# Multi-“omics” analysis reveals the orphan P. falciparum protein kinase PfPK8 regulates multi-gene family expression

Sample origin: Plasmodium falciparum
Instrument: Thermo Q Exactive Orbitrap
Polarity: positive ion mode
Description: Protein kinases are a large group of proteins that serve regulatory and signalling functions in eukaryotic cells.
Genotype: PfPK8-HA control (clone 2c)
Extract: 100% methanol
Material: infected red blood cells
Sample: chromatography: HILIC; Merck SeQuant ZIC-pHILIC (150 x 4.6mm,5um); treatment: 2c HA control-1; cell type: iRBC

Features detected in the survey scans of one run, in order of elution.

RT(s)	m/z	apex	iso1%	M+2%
657	362.156	1.3e5	-	-
658	166.050	5.4e5	-	-
658	235.173	2.2e5	-	-
658	192.598	1.9e5	-	-
658	412.304	1.6e5	-	-
658	378.212	1.5e5	-	-
659	406.170	8.1e5	-	-
659	349.265	6.7e5	-	-
659	235.092	6.4e5	7	-
659	422.145	3.0e5	-	-
659	217.082	1.9e5	-	-
659	245.234	1.8e5	-	-
659	189.160	1.6e5	-	-
659	143.070	1.6e5	-	-
659	244.264	1.5e5	-	-
660	146.081	6.2e5	-	-
660	130.966	2.9e5	-	-
660	190.107	2.7e5	-	-
660	526.373	2.6e5	-	-
660	206.139	2.3e5	-	-
660	248.149	2.2e5	-	-
660	100.112	2.1e5	-	-
660	732.553	1.9e5	23	-
660	612.555	1.7e5	45	-
660	257.074	1.6e5	-	-
660	246.134	1.3e5	-	-
660	268.104	1.2e5	-	-
660	129.102	1.2e5	-	-
661	340.225	3.9e5	-	-
661	150.076	2.5e5	-	-
661	132.065	2.3e5	-	-
661	115.075	1.7e5	-	-
661	340.191	1.3e5	-	-
661	156.077	1.3e5	-	-
661	132.965	1.3e5	-	-
661	199.071	1.2e5	-	-
661	389.254	1.2e5	-	-
662	462.850	1.8e5	-	-
663	412.183	2.0e5	-	-
663	440.186	1.6e5	-	-
663	531.241	1.3e5	-	-
663	741.524	1.2e5	-	-
664	412.711	1.5e5	-	-
665	812.541	1.4e5	35	-
666	439.182	5.9e5	-	-
666	413.288	5.8e5	17	-
666	161.091	4.9e5	-	-
666	244.154	4.3e5	-	-
666	339.251	3.5e5	-	-
666	169.086	3.4e5	-	-
666	461.164	2.7e5	17	-
666	100.112	2.5e5	-	-
666	192.138	2.5e5	-	-
666	453.276	1.9e5	-	-
666	280.139	1.7e5	-	-
666	372.269	1.7e5	-	-
666	150.027	1.6e5	-	-
666	329.244	1.4e5	-	-
666	216.179	1.3e5	-	-
666	246.170	1.3e5	-	-
666	85.064	1.2e5	-	-
666	373.252	1.2e5	-	-
666	226.180	1.2e5	-	-
667	247.129	5.8e5	-	-
667	151.096	3.4e5	-	-
667	790.557	3.0e5	-	-
667	398.200	2.1e5	-	-
667	133.086	1.9e5	-	-
668	302.565	1.4e5	69	-
669	340.216	4.8e5	-	-
669	882.605	2.0e5	-	-
669	335.164	1.5e5	-	-
669	340.327	1.3e5	-	-
670	791.561	1.8e5	-	-
670	177.076	1.3e5	-	-
671	221.113	2.8e5	-	-
671	159.149	2.8e5	-	-
671	716.521	1.4e5	-	-
671	269.194	1.3e5	-	-
671	161.081	1.2e5	-	-
672	269.111	2.0e5	-	-
672	326.181	1.5e5	-	-
672	157.086	1.4e5	-	-
672	336.107	1.4e5	-	-
673	298.151	1.3e6	14	-
673	334.161	9.4e5	-	-
673	191.103	4.3e5	-	-
673	465.256	2.0e5	-	-
673	419.315	1.4e5	-	-
673	295.129	1.2e5	-	-
673	320.133	1.2e5	-	-
674	119.089	2.2e5	-	-
674	372.117	1.6e5	-	-
674	370.234	1.6e5	-	-
674	282.192	1.4e5	-	-
674	272.197	1.4e5	-	-
674	356.756	1.3e5	-	-
674	127.075	1.2e5	-	-
674	348.756	1.2e5	-	-
675	132.118	2.4e5	-	-
